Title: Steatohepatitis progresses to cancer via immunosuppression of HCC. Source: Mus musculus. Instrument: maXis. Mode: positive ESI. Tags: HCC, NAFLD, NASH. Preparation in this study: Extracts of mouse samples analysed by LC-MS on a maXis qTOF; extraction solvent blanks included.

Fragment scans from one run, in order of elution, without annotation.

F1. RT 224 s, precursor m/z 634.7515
462.2668 ... 100%, 480.2744 ... 47%, 324.1365 ... 42%, 337.2536 ... 33%, 536.2332 ... 31%, 498.2836 ... 30%, 514.2117 ... 22%, 463.2754 ... 21%, 106.0651 ... 19%, 126.0215 ... 19%, 481.2811 ... 14%, 333.0921 ... 14%, 159.1181 ... 13%, 338.2567 ... 12%, 174.0576 ... 12%, 499.2874 ... 11%, 464.2685 ... 11%, 208.0621 ... 11%, 307.1096 ... 10%, 201.0681 ... 10%, 213.1644 ... 10%, 524.1897 ... 10%

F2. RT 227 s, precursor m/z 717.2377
673.2461 ... 100%, 514.2103 ... 64%, 324.1368 ... 52%, 674.2438 ... 43%, 462.2678 ... 40%, 160.0409 ... 36%, 524.1894 ... 33%, 106.0664 ... 31%, 191.0855 ... 30%, 498.2894 ... 27%, 480.2788 ... 26%, 463.2783 ... 26%, 381.1594 ... 25%, 259.0724 ... 20%, 307.1121 ... 20%, 126.0209 ... 18%, 715.3655 ... 18%, 334.1194 ... 18%, 333.0893 ... 18%, 174.0562 ... 16%, 675.2532 ... 16%, 714.3470 ... 16%

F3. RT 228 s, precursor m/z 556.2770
480.2783 ... 100%, 462.2644 ... 93%, 554.2458 ... 63%, 498.2894 ... 58%, 126.0219 ... 40%, 337.2487 ... 40%, 536.2332 ... 32%, 319.2452 ... 31%, 481.2824 ... 24%, 463.2675 ... 22%, 208.0651 ... 16%, 204.0846 ... 16%, 464.2630 ... 15%, 337.1316 ... 14%, 199.1507 ... 14%, 499.2892 ... 14%, 518.2303 ... 14%, 209.1295 ... 13%, 213.1618 ... 12%, 338.2583 ... 11%, 355.2740 ... 11%, 126.0553 ... 10%

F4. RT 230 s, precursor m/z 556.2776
462.2657 ... 100%, 480.2789 ... 85%, 498.2871 ... 77%, 554.2460 ... 70%, 337.2522 ... 54%, 126.0218 ... 51%, 204.0869 ... 42%, 463.2737 ... 41%, 536.2346 ... 36%, 481.2776 ... 26%, 159.1149 ... 24%, 199.1537 ... 19%, 209.1320 ... 18%, 355.2659 ... 18%, 499.2906 ... 15%, 145.0990 ... 15%, 185.1330 ... 14%, 324.1383 ... 14%, 464.2643 ... 14%, 174.0615 ... 14%, 500.2114 ... 13%, 309.2644 ... 13%

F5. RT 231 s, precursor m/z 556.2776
480.2763 ... 100%, 462.2677 ... 84%, 126.0222 ... 67%, 554.2471 ... 66%, 498.2827 ... 49%, 337.2504 ... 36%, 481.2774 ... 28%, 536.2322 ... 28%, 463.2722 ... 24%, 204.0856 ... 22%, 160.0432 ... 16%, 175.1542 ... 14%, 499.2978 ... 14%, 161.1327 ... 14%, 337.1342 ... 12%, 324.1340 ... 11%, 295.2329 ... 11%, 175.1199 ... 10%, 125.0590 ... 10%, 165.0892 ... 10%, 211.1506 ... 10%, 185.1303 ... 9%

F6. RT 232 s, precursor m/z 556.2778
480.2770 ... 100%, 462.2673 ... 68%, 554.2418 ... 53%, 498.2937 ... 46%, 126.0208 ... 27%, 481.2815 ... 25%, 204.0897 ... 15%, 463.2701 ... 15%, 536.2374 ... 14%, 337.2528 ... 14%, 499.2886 ... 12%, 518.2194 ... 11%, 537.2381 ... 11%, 86.0985 ... 10%, 554.3074 ... 10%, 120.0859 ... 9%, 136.0771 ... 9%, 159.1147 ... 9%, 217.1222 ... 9%, 514.2115 ... 8%, 160.0417 ... 8%, 200.1393 ... 8%

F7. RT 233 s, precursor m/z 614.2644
480.2804 ... 100%, 462.2683 ... 69%, 337.2551 ... 51%, 126.0213 ... 38%, 324.1372 ... 37%, 481.2766 ... 33%, 498.2873 ... 32%, 463.2747 ... 26%, 187.1080 ... 22%, 106.0657 ... 21%, 499.2900 ... 20%, 191.0831 ... 20%, 504.2783 ... 20%, 227.1444 ... 19%, 167.0679 ... 19%, 514.2035 ... 19%, 159.1165 ... 18%, 307.1062 ... 18%, 502.2599 ... 17%, 136.0754 ... 17%, 325.1404 ... 15%, 208.0690 ... 13%

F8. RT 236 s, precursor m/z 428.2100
177.0924 ... 100%, 205.1583 ... 39%, 146.0259 ... 34%, 233.1545 ... 30%, 166.0852 ... 28%, 116.0703 ... 24%, 251.1631 ... 24%, 428.2162 ... 24%, 195.1018 ... 21%, 160.0452 ... 21%, 213.1243 ... 20%, 215.1375 ... 20%, 426.1901 ... 19%, 313.1598 ... 16%, 138.0917 ... 15%, 122.0301 ... 14%, 191.1083 ... 13%, 285.1919 ... 13%, 324.1367 ... 13%, 354.1409 ... 12%, 178.0953 ... 12%, 161.0962 ... 12%

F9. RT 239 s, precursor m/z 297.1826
297.1838 ... 100%, 251.1788 ... 28%, 161.1316 ... 27%, 282.1638 ... 26%, 140.0698 ... 22%, 171.1178 ... 22%, 199.9915 ... 20%, 269.1859 ... 19%, 181.1244 ... 19%, 280.1669 ... 18%, 195.1095 ... 17%, 277.1132 ... 17%, 295.1596 ... 17%, 145.0993 ... 15%, 177.1310 ... 15%, 260.1321 ... 15%, 131.0505 ... 14%, 157.0682 ... 14%, 178.0908 ... 14%, 180.1412 ... 14%, 248.1117 ... 13%, 199.1446 ... 12%

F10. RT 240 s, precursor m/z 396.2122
134.0991 ... 100%, 221.1261 ... 44%, 160.0426 ... 43%, 277.2188 ... 37%, 376.1809 ... 34%, 213.1184 ... 33%, 378.1372 ... 28%, 178.0896 ... 27%, 129.0616 ... 26%, 333.0920 ... 23%, 249.1523 ... 21%, 189.1118 ... 20%, 228.1141 ... 20%, 132.0826 ... 20%, 283.1231 ... 19%, 378.2069 ... 19%, 227.1179 ... 19%, 175.0808 ... 18%, 394.2234 ... 18%, 199.1469 ... 18%, 201.1676 ... 18%, 278.2267 ... 18%

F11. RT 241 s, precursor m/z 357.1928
160.0432 ... 100%, 324.1364 ... 38%, 106.0643 ... 29%, 333.0916 ... 25%, 174.0576 ... 17%, 307.1151 ... 13%, 337.1258 ... 13%, 201.0674 ... 12%, 116.0711 ... 10%, 259.0774 ... 9%, 175.0858 ... 9%, 114.0358 ... 9%, 227.1291 ... 8%, 146.0591 ... 8%, 189.0714 ... 8%, 87.0272 ... 7%, 120.0819 ... 7%, 191.0875 ... 7%, 213.1233 ... 6%, 162.0462 ... 6%, 355.2113 ... 6%, 115.0231 ... 6%

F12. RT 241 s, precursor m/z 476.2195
213.1237 ... 100%, 267.1730 ... 18%, 462.2671 ... 14%, 196.1351 ... 12%, 126.0229 ... 11%, 130.0484 ... 10%, 164.0386 ... 10%, 214.1291 ... 10%, 313.1785 ... 8%, 249.1653 ... 8%, 116.0695 ... 8%, 476.2219 ... 8%, 122.0266 ... 7%, 474.2639 ... 6%, 168.1389 ... 6%, 117.0360 ... 5%, 456.2450 ... 5%, 175.1136 ... 5%, 268.1829 ... 5%, 297.1840 ... 5%, 199.1466 ... 4%, 109.0636 ... 4%

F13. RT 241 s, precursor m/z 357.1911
160.0428 ... 100%, 324.1365 ... 40%, 333.0876 ... 27%, 259.0717 ... 24%, 307.1145 ... 20%, 114.0380 ... 16%, 174.0581 ... 15%, 201.0647 ... 14%, 337.1353 ... 12%, 161.0480 ... 11%, 106.0653 ... 10%, 115.0203 ... 10%, 334.0904 ... 10%, 173.0725 ... 9%, 337.2012 ... 9%, 137.0459 ... 8%, 355.1681 ... 7%, 145.0740 ... 7%, 143.0831 ... 7%, 191.0882 ... 7%, 132.0792 ... 6%, 175.0842 ... 6%

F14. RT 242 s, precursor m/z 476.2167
213.1233 ... 100%, 164.0367 ... 23%, 267.1726 ... 19%, 462.2701 ... 13%, 313.1814 ... 10%, 126.0227 ... 9%, 249.1631 ... 9%, 476.2151 ... 7%, 130.0495 ... 7%, 122.0273 ... 7%, 196.1342 ... 6%, 214.1283 ... 6%, 337.2517 ... 6%, 268.1798 ... 5%, 117.0378 ... 5%, 474.2552 ... 5%, 160.0448 ... 4%, 193.0995 ... 4%, 295.1670 ... 4%, 116.0717 ... 4%, 195.1215 ... 4%, 456.2390 ... 4%

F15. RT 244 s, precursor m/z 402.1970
160.0407 ... 100%, 130.0492 ... 96%, 400.2668 ... 92%, 120.0799 ... 68%, 209.1020 ... 66%, 308.1631 ... 66%, 116.0712 ... 63%, 203.2220 ... 62%, 85.0672 ... 42%, 400.2354 ... 41%, 133.1030 ... 39%, 333.0868 ... 33%, 285.1255 ... 32%, 143.0843 ... 31%, 162.0229 ... 31%, 178.0933 ... 30%, 86.0937 ... 29%, 174.0656 ... 28%, 309.1705 ... 28%, 226.1537 ... 26%, 257.1355 ... 25%, 135.0830 ... 24%

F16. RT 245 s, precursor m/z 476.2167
213.1240 ... 100%, 164.0379 ... 31%, 267.1740 ... 19%, 313.1798 ... 14%, 214.1259 ... 13%, 122.0278 ... 7%, 249.1656 ... 7%, 116.0708 ... 4%, 462.2646 ... 4%, 268.1765 ... 4%, 130.0492 ... 4%, 460.2541 ... 3%, 474.2553 ... 3%, 474.3452 ... 3%, 193.1007 ... 3%, 126.0226 ... 3%, 211.1119 ... 3%, 295.1715 ... 2%, 160.0427 ... 2%, 474.2147 ... 2%, 165.0428 ... 2%, 314.1848 ... 2%

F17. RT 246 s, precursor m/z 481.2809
462.2694 ... 100%, 126.0221 ... 76%, 481.2805 ... 37%, 463.2652 ... 28%, 159.1185 ... 22%, 355.2676 ... 19%, 209.1310 ... 18%, 175.1470 ... 18%, 133.1034 ... 17%, 479.2755 ... 16%, 478.2691 ... 15%, 147.1202 ... 15%, 337.2543 ... 15%, 214.1260 ... 15%, 199.1501 ... 14%, 189.1330 ... 14%, 213.1223 ... 13%, 464.2885 ... 12%, 461.2925 ... 11%, 208.0626 ... 10%, 119.0860 ... 10%, 300.1212 ... 10%

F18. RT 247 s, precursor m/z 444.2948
444.2920 ... 100%, 215.1383 ... 64%, 160.0465 ... 28%, 427.2786 ... 23%, 267.1772 ... 22%, 265.1817 ... 22%, 216.1473 ... 21%, 442.2133 ... 20%, 119.0883 ... 20%, 442.2867 ... 17%, 151.1137 ... 16%, 271.2068 ... 15%, 333.0927 ... 15%, 161.0916 ... 14%, 285.1877 ... 14%, 123.0852 ... 14%, 211.1096 ... 13%, 106.0668 ... 13%, 264.1683 ... 13%, 199.1828 ... 12%, 175.0760 ... 12%, 147.1164 ... 11%

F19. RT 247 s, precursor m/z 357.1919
160.0435 ... 100%, 324.1373 ... 34%, 333.0894 ... 32%, 106.0657 ... 31%, 337.1291 ... 15%, 114.0377 ... 14%, 161.0478 ... 11%, 201.0647 ... 10%, 133.0311 ... 10%, 87.0277 ... 7%, 174.0600 ... 7%, 124.0409 ... 7%, 307.1077 ... 6%, 128.0516 ... 6%, 325.1357 ... 6%, 191.0856 ... 6%, 146.0585 ... 5%, 151.0848 ... 5%, 357.1940 ... 5%, 113.0586 ... 5%, 175.0925 ... 5%, 177.0918 ... 5%

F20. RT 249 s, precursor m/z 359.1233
160.0433 ... 100%, 106.0650 ... 24%, 324.1347 ... 23%, 114.0371 ... 16%, 333.0866 ... 13%, 161.0464 ... 10%, 201.0687 ... 9%, 191.0829 ... 9%, 174.0585 ... 9%, 87.0255 ... 9%, 162.0381 ... 6%, 115.0216 ... 6%, 259.0735 ... 5%, 124.0386 ... 5%, 254.0917 ... 5%, 113.0965 ... 5%, 121.0987 ... 4%, 173.0690 ... 4%, 142.0350 ... 4%, 194.0990 ... 4%, 195.1028 ... 4%, 146.0604 ... 4%

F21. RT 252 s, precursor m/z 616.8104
235.1085 ... 100%, 136.0757 ... 97%, 207.1116 ... 86%, 616.8055 ... 80%, 334.1768 ... 56%, 120.0810 ... 51%, 405.2159 ... 43%, 462.2678 ... 37%, 213.0869 ... 36%, 520.2635 ... 33%, 552.2796 ... 30%, 469.2534 ... 29%, 236.1108 ... 26%, 148.0044 ... 25%, 208.1122 ... 22%, 498.2877 ... 21%, 499.7529 ... 20%, 295.1441 ... 20%, 484.2509 ... 19%, 126.0222 ... 18%, 480.2790 ... 17%, 500.2678 ... 16%

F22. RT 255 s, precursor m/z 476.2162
213.1238 ... 100%, 164.0378 ... 28%, 267.1745 ... 26%, 117.0368 ... 14%, 361.1575 ... 14%, 462.2669 ... 12%, 214.0892 ... 12%, 214.1278 ... 12%, 313.1819 ... 10%, 126.0220 ... 10%, 249.1653 ... 9%, 268.1795 ... 8%, 458.2098 ... 8%, 412.1949 ... 7%, 474.3385 ... 7%, 122.0268 ... 6%, 460.2533 ... 6%, 162.0234 ... 6%, 211.1101 ... 5%, 161.0425 ... 5%, 186.0955 ... 5%, 116.0716 ... 5%

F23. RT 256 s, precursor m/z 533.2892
533.2874 ... 100%, 204.0859 ... 42%, 160.0428 ... 26%, 408.2765 ... 19%, 138.0554 ... 14%, 126.0238 ... 13%, 106.0639 ... 10%, 126.0551 ... 9%, 148.0034 ... 9%, 247.1669 ... 8%, 144.0663 ... 8%, 333.0943 ... 8%, 186.0799 ... 8%, 114.0395 ... 7%, 213.1207 ... 7%, 337.2518 ... 7%, 462.2639 ... 7%, 480.2815 ... 6%, 463.2705 ... 6%, 372.1925 ... 6%, 168.0668 ... 5%, 409.2770 ... 5%

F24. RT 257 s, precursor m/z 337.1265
160.0426 ... 100%, 324.1399 ... 44%, 289.2189 ... 23%, 106.0637 ... 23%, 319.1891 ... 23%, 333.0898 ... 23%, 337.1287 ... 23%, 321.1663 ... 22%, 121.1010 ... 21%, 271.2052 ... 18%, 307.1083 ... 17%, 114.0396 ... 16%, 161.0481 ... 16%, 334.1070 ... 16%, 335.2000 ... 16%, 129.0698 ... 15%, 147.1181 ... 15%, 86.0936 ... 15%, 317.2101 ... 15%, 117.0697 ... 14%, 133.0999 ... 14%, 151.0843 ... 14%

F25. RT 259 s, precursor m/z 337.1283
160.0435 ... 100%, 335.2118 ... 56%, 114.0380 ... 34%, 189.1656 ... 33%, 324.1325 ... 32%, 337.1248 ... 28%, 146.1082 ... 27%, 271.2020 ... 27%, 254.0900 ... 27%, 157.1003 ... 25%, 333.0896 ... 25%, 201.1320 ... 23%, 135.1187 ... 23%, 126.0219 ... 22%, 319.1812 ... 22%, 326.1476 ... 22%, 256.1567 ... 22%, 147.0912 ... 21%, 173.1333 ... 21%, 175.0785 ... 20%, 95.0845 ... 20%, 289.2123 ... 20%

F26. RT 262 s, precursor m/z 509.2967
213.1236 ... 100%, 160.0423 ... 36%, 214.1262 ... 15%, 333.0896 ... 11%, 507.2804 ... 10%, 126.0208 ... 8%, 106.0653 ... 7%, 462.2669 ... 7%, 114.0384 ... 6%, 209.1320 ... 6%, 476.2489 ... 5%, 259.0807 ... 5%, 394.2412 ... 5%, 325.1420 ... 5%, 133.1035 ... 5%, 161.0469 ... 5%, 161.0952 ... 5%, 174.0615 ... 5%, 221.1572 ... 4%, 292.1599 ... 4%, 494.2487 ... 4%, 203.1437 ... 4%

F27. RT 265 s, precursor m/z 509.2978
213.1235 ... 100%, 160.0436 ... 30%, 214.1288 ... 9%, 507.2796 ... 7%, 324.1354 ... 6%, 462.2663 ... 6%, 235.1660 ... 5%, 432.6697 ... 5%, 217.1633 ... 5%, 333.0928 ... 5%, 116.0721 ... 5%, 114.0343 ... 4%, 494.2562 ... 4%, 163.1078 ... 4%, 335.2234 ... 4%, 297.1780 ... 4%, 391.1661 ... 3%, 106.0631 ... 3%, 209.1327 ... 3%, 480.2663 ... 3%, 507.2257 ... 3%, 211.1476 ... 3%

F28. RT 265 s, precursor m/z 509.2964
213.1238 ... 100%, 160.0430 ... 32%, 509.2911 ... 11%, 333.0909 ... 10%, 507.2714 ... 10%, 106.0656 ... 9%, 324.1315 ... 7%, 214.1249 ... 7%, 478.2641 ... 5%, 201.0639 ... 5%, 462.2672 ... 4%, 480.2723 ... 4%, 116.0688 ... 4%, 297.1872 ... 4%, 362.2280 ... 4%, 235.1669 ... 4%, 331.1909 ... 3%, 432.1745 ... 3%, 171.1155 ... 3%, 218.1614 ... 3%, 333.2190 ... 3%, 246.1131 ... 3%

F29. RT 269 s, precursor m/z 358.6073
160.0432 ... 100%, 106.0646 ... 34%, 114.0375 ... 32%, 324.1377 ... 22%, 105.0330 ... 14%, 333.0954 ... 14%, 325.1415 ... 11%, 162.0411 ... 10%, 191.0835 ... 9%, 116.0709 ... 8%, 128.0546 ... 8%, 147.0882 ... 8%, 350.1079 ... 8%, 161.0435 ... 8%, 307.1131 ... 7%, 203.2206 ... 7%, 174.0586 ... 7%, 142.0299 ... 6%, 303.0776 ... 6%, 115.0355 ... 6%, 153.1511 ... 5%, 356.3223 ... 5%

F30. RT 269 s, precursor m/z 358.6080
160.0436 ... 100%, 106.0646 ... 19%, 114.0372 ... 17%, 324.1347 ... 12%, 161.0449 ... 10%, 174.0569 ... 7%, 202.2185 ... 7%, 191.0802 ... 7%, 128.0539 ... 6%, 121.1012 ... 5%, 342.1807 ... 5%, 295.1122 ... 5%, 259.0745 ... 4%, 278.1389 ... 4%, 122.0712 ... 4%, 217.0475 ... 4%, 201.0627 ... 4%, 159.1156 ... 4%, 173.0725 ... 4%, 142.0328 ... 4%, 183.0567 ... 4%, 333.0993 ... 4%

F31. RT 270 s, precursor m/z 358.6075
160.0426 ... 100%, 106.0650 ... 27%, 105.0336 ... 13%, 324.1360 ... 13%, 114.0369 ... 11%, 161.0476 ... 8%, 128.0536 ... 7%, 209.0927 ... 7%, 137.0593 ... 7%, 333.0919 ... 6%, 259.0711 ... 5%, 295.1021 ... 5%, 162.0403 ... 5%, 341.2370 ... 4%, 203.2209 ... 4%, 201.0663 ... 4%, 356.3116 ... 4%, 349.0914 ... 4%, 174.0542 ... 4%, 303.0834 ... 4%, 325.1405 ... 4%, 307.1127 ... 4%

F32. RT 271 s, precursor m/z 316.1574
316.1575 ... 100%, 297.1247 ... 98%, 211.1165 ... 96%, 314.2309 ... 80%, 227.1195 ... 79%, 149.0966 ... 65%, 256.1382 ... 63%, 255.1122 ... 41%, 191.1048 ... 38%, 299.1951 ... 38%, 271.2040 ... 36%, 299.1410 ... 34%, 298.1508 ... 33%, 269.1263 ... 32%, 287.1341 ... 30%, 211.1489 ... 27%, 107.0874 ... 26%, 213.1605 ... 25%, 211.0845 ... 25%, 195.1421 ... 23%, 269.1930 ... 23%, 189.1301 ... 21%

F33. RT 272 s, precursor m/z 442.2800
442.2818 ... 100%, 221.1541 ... 16%, 182.1183 ... 14%, 175.1497 ... 11%, 423.2294 ... 11%, 160.0438 ... 10%, 131.0857 ... 10%, 161.0907 ... 10%, 213.0823 ... 9%, 427.2780 ... 9%, 217.1281 ... 9%, 119.0853 ... 9%, 147.1171 ... 9%, 245.1503 ... 9%, 93.0692 ... 9%, 161.1329 ... 8%, 215.1381 ... 8%, 163.1441 ... 8%, 114.0532 ... 7%, 173.0975 ... 7%, 111.0836 ... 7%, 358.2125 ... 7%

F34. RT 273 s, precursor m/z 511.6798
462.2687 ... 100%, 213.1224 ... 41%, 480.2748 ... 40%, 337.2549 ... 38%, 160.0423 ... 24%, 126.0222 ... 20%, 319.2419 ... 18%, 498.2892 ... 16%, 157.1015 ... 13%, 208.0661 ... 13%, 227.1429 ... 12%, 199.1488 ... 11%, 397.3107 ... 9%, 213.1633 ... 9%, 209.1325 ... 9%, 509.2856 ... 9%, 511.6838 ... 8%, 133.1020 ... 8%, 185.1333 ... 7%, 159.1168 ... 6%, 145.0992 ... 6%, 106.0658 ... 6%

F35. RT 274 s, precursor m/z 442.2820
442.2770 ... 100%, 185.1290 ... 16%, 175.0799 ... 14%, 145.0968 ... 13%, 197.1304 ... 13%, 263.1648 ... 12%, 143.0851 ... 12%, 135.1167 ... 11%, 154.1227 ... 11%, 157.1022 ... 11%, 221.1560 ... 10%, 120.0822 ... 10%, 341.2076 ... 10%, 203.0803 ... 9%, 116.0699 ... 9%, 389.2341 ... 9%, 81.0689 ... 9%, 177.0873 ... 9%, 195.1036 ... 9%, 427.2803 ... 9%, 161.0957 ... 8%, 123.0809 ... 8%

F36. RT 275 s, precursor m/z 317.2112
149.0969 ... 100%, 317.2159 ... 75%, 195.1374 ... 43%, 211.1160 ... 36%, 194.1562 ... 30%, 299.1962 ... 29%, 315.1954 ... 28%, 299.1311 ... 27%, 227.1168 ... 25%, 127.1128 ... 19%, 213.1218 ... 19%, 315.2337 ... 19%, 287.1425 ... 17%, 297.1384 ... 17%, 168.0806 ... 16%, 201.1306 ... 16%, 255.1136 ... 16%, 298.1458 ... 16%, 191.1084 ... 15%, 121.0678 ... 14%, 271.2031 ... 14%, 150.0994 ... 14%

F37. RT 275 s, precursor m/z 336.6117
160.0434 ... 100%, 174.0578 ... 28%, 324.1373 ... 26%, 114.0379 ... 22%, 105.0333 ... 22%, 317.1769 ... 22%, 317.2129 ... 21%, 106.0659 ... 19%, 271.2102 ... 15%, 147.0893 ... 13%, 149.1342 ... 13%, 289.2137 ... 11%, 191.0845 ... 11%, 307.1127 ... 11%, 171.1156 ... 10%, 326.1355 ... 10%, 321.0938 ... 10%, 317.2527 ... 10%, 319.2049 ... 10%, 281.2221 ... 9%, 320.1276 ... 9%, 131.0532 ... 9%

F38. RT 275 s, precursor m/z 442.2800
442.2761 ... 100%, 440.2413 ... 39%, 161.0953 ... 29%, 426.2366 ... 23%, 160.0408 ... 23%, 119.0859 ... 19%, 167.1071 ... 19%, 333.0897 ... 18%, 147.1185 ... 17%, 223.1724 ... 16%, 440.3063 ... 15%, 199.1290 ... 15%, 215.1339 ... 15%, 427.2928 ... 14%, 440.1848 ... 14%, 95.0859 ... 14%, 122.0260 ... 14%, 157.0963 ... 14%, 185.1383 ... 14%, 301.2290 ... 14%, 173.1311 ... 13%, 126.0225 ... 12%

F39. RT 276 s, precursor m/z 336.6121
160.0425 ... 100%, 324.1414 ... 83%, 299.2390 ... 35%, 271.2048 ... 31%, 174.0568 ... 25%, 114.0375 ... 24%, 106.0659 ... 20%, 128.0538 ... 19%, 233.0998 ... 17%, 317.2546 ... 14%, 175.0844 ... 14%, 210.1380 ... 14%, 274.1931 ... 13%, 191.0865 ... 13%, 249.1030 ... 13%, 289.2070 ... 12%, 105.0364 ... 11%, 133.0994 ... 11%, 159.1194 ... 11%, 87.0289 ... 11%, 253.1956 ... 11%, 317.2132 ... 11%

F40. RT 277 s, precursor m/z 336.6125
160.0431 ... 100%, 299.2377 ... 55%, 324.1377 ... 49%, 317.2474 ... 31%, 105.0340 ... 20%, 191.0864 ... 15%, 174.0592 ... 14%, 175.0882 ... 13%, 300.2429 ... 13%, 317.2104 ... 12%, 106.0650 ... 12%, 128.0538 ... 11%, 114.0385 ... 11%, 147.0890 ... 10%, 147.1152 ... 10%, 289.2141 ... 10%, 271.2094 ... 10%, 116.0686 ... 9%, 159.1161 ... 9%, 307.1134 ... 9%, 281.2217 ... 9%, 320.1412 ... 8%

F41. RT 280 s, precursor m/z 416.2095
195.1024 ... 100%, 177.0933 ... 41%, 162.0222 ... 33%, 180.0316 ... 20%, 397.3121 ... 20%, 130.0502 ... 17%, 196.1046 ... 16%, 251.1644 ... 15%, 178.0952 ... 13%, 138.0196 ... 9%, 225.1163 ... 9%, 398.3168 ... 9%, 160.0429 ... 8%, 237.1872 ... 8%, 159.1149 ... 7%, 277.2201 ... 6%, 122.0292 ... 6%, 109.1015 ... 6%, 119.0878 ... 6%, 251.2061 ... 6%, 121.1012 ... 6%, 120.9953 ... 5%

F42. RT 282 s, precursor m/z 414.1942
195.1021 ... 100%, 177.0911 ... 49%, 162.0227 ... 21%, 180.0331 ... 12%, 397.3172 ... 11%, 160.0411 ... 9%, 251.1654 ... 9%, 178.0928 ... 9%, 81.0695 ... 8%, 237.1876 ... 7%, 358.1268 ... 7%, 109.1023 ... 7%, 138.0229 ... 6%, 95.0840 ... 6%, 196.1036 ... 6%, 161.0940 ... 6%, 412.3096 ... 5%, 132.1047 ... 5%, 159.1049 ... 4%, 376.2143 ... 4%, 130.0491 ... 4%, 135.0431 ... 4%

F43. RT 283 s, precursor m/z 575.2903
213.1237 ... 100%, 360.1937 ... 19%, 573.3218 ... 10%, 120.0802 ... 9%, 160.0441 ... 7%, 116.0691 ... 7%, 573.2610 ... 7%, 214.1257 ... 7%, 363.1773 ... 6%, 245.1223 ... 4%, 114.0537 ... 4%, 361.1937 ... 4%, 217.1588 ... 3%, 235.1679 ... 3%, 126.0566 ... 3%, 104.0550 ... 3%, 213.0904 ... 3%, 460.2276 ... 3%, 291.1075 ... 3%, 199.1487 ... 3%, 520.3026 ... 3%, 217.1335 ... 3%

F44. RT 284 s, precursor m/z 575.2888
213.1242 ... 100%, 360.1933 ... 33%, 120.0810 ... 12%, 573.3188 ... 10%, 214.1301 ... 9%, 573.2726 ... 7%, 361.1983 ... 5%, 460.2190 ... 5%, 217.1249 ... 5%, 160.0424 ... 5%, 126.0209 ... 4%, 245.1241 ... 4%, 116.0727 ... 4%, 216.1064 ... 4%, 536.3107 ... 3%, 461.2445 ... 3%, 462.2675 ... 3%, 215.1305 ... 3%, 235.1679 ... 3%, 464.2814 ... 3%, 125.0718 ... 3%, 461.2226 ... 3%

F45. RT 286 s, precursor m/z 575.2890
213.1244 ... 100%, 360.1903 ... 23%, 120.0805 ... 17%, 214.1286 ... 14%, 235.1706 ... 10%, 573.2682 ... 10%, 245.1297 ... 7%, 462.2766 ... 7%, 363.1802 ... 7%, 217.1571 ... 6%, 573.3213 ... 6%, 361.1939 ... 6%, 572.2993 ... 5%, 160.0420 ... 5%, 236.1778 ... 4%, 460.2320 ... 4%, 556.2529 ... 4%, 291.1089 ... 4%, 161.0950 ... 4%, 126.0211 ... 4%, 85.0295 ... 4%, 216.1097 ... 3%

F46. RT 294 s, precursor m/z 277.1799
277.1813 ... 100%, 121.1012 ... 22%, 231.1772 ... 20%, 110.1052 ... 13%, 205.0672 ... 13%, 213.1689 ... 12%, 119.0940 ... 11%, 145.1026 ... 10%, 189.1648 ... 10%, 85.0701 ... 10%, 109.0650 ... 9%, 225.1144 ... 9%, 261.2336 ... 9%, 97.0656 ... 8%, 123.0824 ... 8%, 122.1009 ... 8%, 180.0413 ... 8%, 217.1505 ... 8%, 81.0705 ... 8%, 149.1378 ... 7%, 195.0836 ... 7%, 124.1165 ... 7%

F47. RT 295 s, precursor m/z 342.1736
342.1743 ... 100%, 235.1149 ... 51%, 325.1965 ... 39%, 237.1322 ... 26%, 219.1729 ... 23%, 307.1917 ... 22%, 203.1405 ... 22%, 323.1849 ... 21%, 324.1836 ... 20%, 160.0403 ... 20%, 117.0669 ... 19%, 305.1812 ... 19%, 95.0875 ... 18%, 300.1998 ... 18%, 221.1545 ... 17%, 287.1757 ... 16%, 239.1499 ... 16%, 173.1217 ... 15%, 241.1598 ... 15%, 81.0716 ... 15%, 240.1981 ... 15%, 137.0954 ... 14%

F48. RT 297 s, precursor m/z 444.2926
444.2946 ... 100%, 429.3016 ... 20%, 185.1324 ... 16%, 409.2734 ... 15%, 147.1141 ... 14%, 145.1017 ... 14%, 209.1319 ... 12%, 442.2555 ... 12%, 133.1008 ... 11%, 85.0278 ... 11%, 137.0961 ... 11%, 161.1348 ... 11%, 295.2361 ... 11%, 160.0455 ... 11%, 227.0914 ... 11%, 130.0466 ... 10%, 442.2924 ... 10%, 161.0923 ... 10%, 126.0561 ... 10%, 248.1736 ... 9%, 427.2807 ... 9%, 267.1554 ... 9%

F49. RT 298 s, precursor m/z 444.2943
444.2958 ... 100%, 427.2956 ... 14%, 143.0823 ... 13%, 145.1030 ... 13%, 133.1017 ... 12%, 411.2914 ... 12%, 114.0579 ... 11%, 281.1865 ... 11%, 355.2280 ... 11%, 127.1127 ... 11%, 111.0801 ... 10%, 442.2561 ... 10%, 223.1726 ... 9%, 207.1206 ... 9%, 283.1913 ... 9%, 149.0987 ... 9%, 197.1364 ... 9%, 267.1888 ... 9%, 249.1471 ... 8%, 430.3097 ... 8%, 213.1289 ... 8%, 266.1816 ... 8%

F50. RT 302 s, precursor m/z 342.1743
342.1735 ... 100%, 220.1698 ... 27%, 325.1509 ... 23%, 235.1165 ... 22%, 175.1520 ... 22%, 237.1306 ... 22%, 279.1961 ... 20%, 133.1023 ... 20%, 253.1247 ... 19%, 119.0864 ... 18%, 137.0068 ... 18%, 289.1797 ... 18%, 169.1018 ... 17%, 173.1316 ... 15%, 236.1446 ... 15%, 255.1471 ... 14%, 223.1714 ... 13%, 207.1391 ... 13%, 116.0741 ... 12%, 327.1553 ... 12%, 305.1732 ... 12%, 323.1891 ... 12%

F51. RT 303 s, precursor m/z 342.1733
342.1768 ... 100%, 237.1315 ... 69%, 133.0988 ... 55%, 177.1701 ... 47%, 307.1883 ... 46%, 324.1625 ... 45%, 122.0261 ... 39%, 223.1685 ... 39%, 106.0656 ... 38%, 240.1988 ... 38%, 221.1537 ... 35%, 163.1080 ... 34%, 175.1471 ... 32%, 137.0416 ... 29%, 153.1286 ... 29%, 142.1610 ... 29%, 253.1268 ... 29%, 160.0423 ... 28%, 139.0768 ... 27%, 287.1675 ... 27%, 327.1611 ... 27%, 179.1438 ... 26%

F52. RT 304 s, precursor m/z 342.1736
253.1213 ... 100%, 95.0873 ... 87%, 155.1447 ... 86%, 235.1282 ... 82%, 327.1652 ... 79%, 106.0688 ... 76%, 109.0650 ... 76%, 160.0433 ... 76%, 324.1607 ... 74%, 179.1660 ... 69%, 296.1654 ... 65%, 325.1503 ... 65%, 277.2052 ... 64%, 230.1171 ... 60%, 237.1329 ... 57%, 126.0224 ... 56%, 325.1889 ... 56%, 114.0540 ... 55%, 223.1685 ... 54%, 121.1054 ... 53%, 145.1036 ... 53%, 243.1815 ... 52%

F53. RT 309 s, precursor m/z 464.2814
464.2881 ... 100%, 201.1615 ... 37%, 126.0218 ... 32%, 444.2950 ... 24%, 431.3180 ... 23%, 462.2576 ... 23%, 157.1016 ... 20%, 462.2777 ... 20%, 462.2132 ... 19%, 185.1333 ... 17%, 445.2810 ... 17%, 447.3180 ... 17%, 339.2679 ... 17%, 160.0447 ... 16%, 215.1835 ... 16%, 147.1149 ... 16%, 125.0997 ... 15%, 461.3396 ... 14%, 253.1949 ... 13%, 149.1008 ... 13%, 159.1198 ... 13%, 346.2413 ... 12%

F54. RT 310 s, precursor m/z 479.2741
464.2795 ... 100%, 479.2731 ... 37%, 418.2534 ... 21%, 126.0207 ... 19%, 477.2497 ... 17%, 330.2082 ... 16%, 321.2448 ... 15%, 462.2544 ... 14%, 465.2856 ... 14%, 462.2838 ... 14%, 121.1033 ... 14%, 286.2116 ... 13%, 201.1622 ... 13%, 476.2524 ... 12%, 301.2177 ... 11%, 477.3109 ... 10%, 419.2611 ... 10%, 275.2005 ... 10%, 151.1125 ... 9%, 121.0647 ... 8%, 463.2818 ... 8%, 147.1188 ... 7%

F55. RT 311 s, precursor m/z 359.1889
359.1882 ... 100%, 135.1151 ... 46%, 160.0446 ... 43%, 277.2203 ... 42%, 195.1374 ... 41%, 164.0374 ... 38%, 279.2274 ... 30%, 122.0231 ... 29%, 341.2436 ... 28%, 137.0597 ... 25%, 295.2189 ... 25%, 85.0268 ... 25%, 143.0864 ... 24%, 213.0745 ... 24%, 117.0703 ... 23%, 317.1364 ... 22%, 357.2746 ... 21%, 145.0999 ... 20%, 159.1191 ... 20%, 265.2534 ... 18%, 337.1342 ... 18%, 79.0550 ... 18%

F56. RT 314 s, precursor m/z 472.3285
472.3289 ... 100%, 160.0407 ... 10%, 470.3011 ... 10%, 456.2912 ... 10%, 277.2181 ... 10%, 85.0301 ... 9%, 210.1495 ... 9%, 294.1818 ... 7%, 173.1280 ... 7%, 455.1891 ... 7%, 123.0833 ... 6%, 125.0632 ... 6%, 261.2242 ... 6%, 353.2493 ... 6%, 135.0793 ... 6%, 295.2265 ... 6%, 470.2317 ... 6%, 322.1565 ... 6%, 249.1521 ... 6%, 188.1511 ... 6%, 189.1622 ... 6%, 217.1209 ... 6%

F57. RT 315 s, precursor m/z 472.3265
472.3249 ... 100%, 470.3215 ... 16%, 161.0947 ... 13%, 85.0287 ... 13%, 293.2149 ... 12%, 295.2251 ... 12%, 470.2925 ... 10%, 470.2203 ... 9%, 309.1997 ... 9%, 311.2289 ... 9%, 127.1146 ... 9%, 135.1169 ... 8%, 163.1077 ... 8%, 119.0860 ... 8%, 469.2444 ... 7%, 210.1566 ... 7%, 435.2800 ... 7%, 165.0918 ... 7%, 275.2016 ... 7%, 456.2904 ... 7%, 299.2087 ... 6%, 149.1345 ... 6%

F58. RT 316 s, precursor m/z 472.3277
472.3267 ... 100%, 160.0406 ... 17%, 277.2254 ... 12%, 137.0937 ... 11%, 275.2011 ... 11%, 293.2104 ... 10%, 470.1826 ... 10%, 470.2255 ... 10%, 470.3511 ... 10%, 135.1160 ... 9%, 123.0792 ... 9%, 199.1501 ... 9%, 119.0878 ... 8%, 125.0977 ... 8%, 161.0926 ... 8%, 85.0285 ... 7%, 351.1705 ... 7%, 155.0657 ... 7%, 157.1001 ... 7%, 213.1253 ... 7%, 243.2185 ... 7%, 341.2647 ... 7%

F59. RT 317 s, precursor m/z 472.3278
472.3259 ... 100%, 123.0798 ... 15%, 160.0427 ... 12%, 470.3118 ... 11%, 454.2659 ... 11%, 109.0997 ... 11%, 470.2119 ... 10%, 249.1469 ... 10%, 85.0268 ... 9%, 227.1230 ... 9%, 161.0927 ... 9%, 415.2827 ... 9%, 193.1253 ... 9%, 456.2565 ... 9%, 147.1229 ... 8%, 209.1199 ... 8%, 213.1178 ... 8%, 397.2717 ... 8%, 165.0900 ... 7%, 253.2035 ... 7%, 392.1982 ... 7%, 299.2087 ... 7%

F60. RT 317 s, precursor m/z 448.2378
446.2590 ... 100%, 290.2096 ... 82%, 160.0428 ... 78%, 448.2381 ... 77%, 333.0920 ... 56%, 429.3031 ... 50%, 126.0208 ... 49%, 411.2848 ... 49%, 267.1976 ... 44%, 161.0939 ... 43%, 415.2425 ... 40%, 431.3155 ... 39%, 357.6563 ... 37%, 145.1049 ... 36%, 413.3035 ... 34%, 165.0935 ... 33%, 193.1218 ... 33%, 130.0481 ... 32%, 444.2483 ... 32%, 333.2014 ... 32%, 272.2045 ... 31%, 267.1698 ... 31%

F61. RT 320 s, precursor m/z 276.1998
259.1757 ... 100%, 276.2027 ... 42%, 260.1777 ... 32%, 145.0950 ... 23%, 215.1154 ... 22%, 163.1454 ... 21%, 174.1054 ... 19%, 229.1638 ... 18%, 109.1071 ... 17%, 106.0661 ... 16%, 123.1139 ... 15%, 217.0604 ... 15%, 252.1834 ... 14%, 151.1511 ... 13%, 257.2213 ... 13%, 158.1619 ... 12%, 143.0901 ... 12%, 214.1368 ... 12%, 239.1553 ... 12%, 95.0861 ... 11%, 203.1048 ... 10%, 93.0732 ... 9%

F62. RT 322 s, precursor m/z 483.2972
464.2831 ... 100%, 465.2859 ... 34%, 126.0219 ... 23%, 481.2729 ... 16%, 480.2770 ... 14%, 466.2802 ... 12%, 208.0638 ... 12%, 201.1678 ... 10%, 130.0511 ... 9%, 149.1358 ... 8%, 480.3104 ... 8%, 321.2545 ... 7%, 145.1044 ... 7%, 446.3109 ... 7%, 464.2282 ... 6%, 203.1803 ... 6%, 481.3258 ... 6%, 187.1503 ... 6%, 175.1506 ... 5%, 275.1790 ... 5%, 137.0992 ... 5%, 229.1636 ... 5%

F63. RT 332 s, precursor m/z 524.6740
160.0427 ... 100%, 524.6733 ... 31%, 333.0896 ... 26%, 413.3087 ... 15%, 114.0367 ... 11%, 106.0644 ... 10%, 259.0725 ... 8%, 161.0470 ... 7%, 201.0666 ... 7%, 411.2866 ... 6%, 522.3140 ... 6%, 162.0371 ... 5%, 395.2940 ... 5%, 334.0926 ... 5%, 429.2999 ... 5%, 213.0671 ... 4%, 185.0714 ... 4%, 506.3333 ... 4%, 191.0838 ... 4%, 123.1181 ... 4%, 211.1487 ... 4%, 121.1016 ... 4%
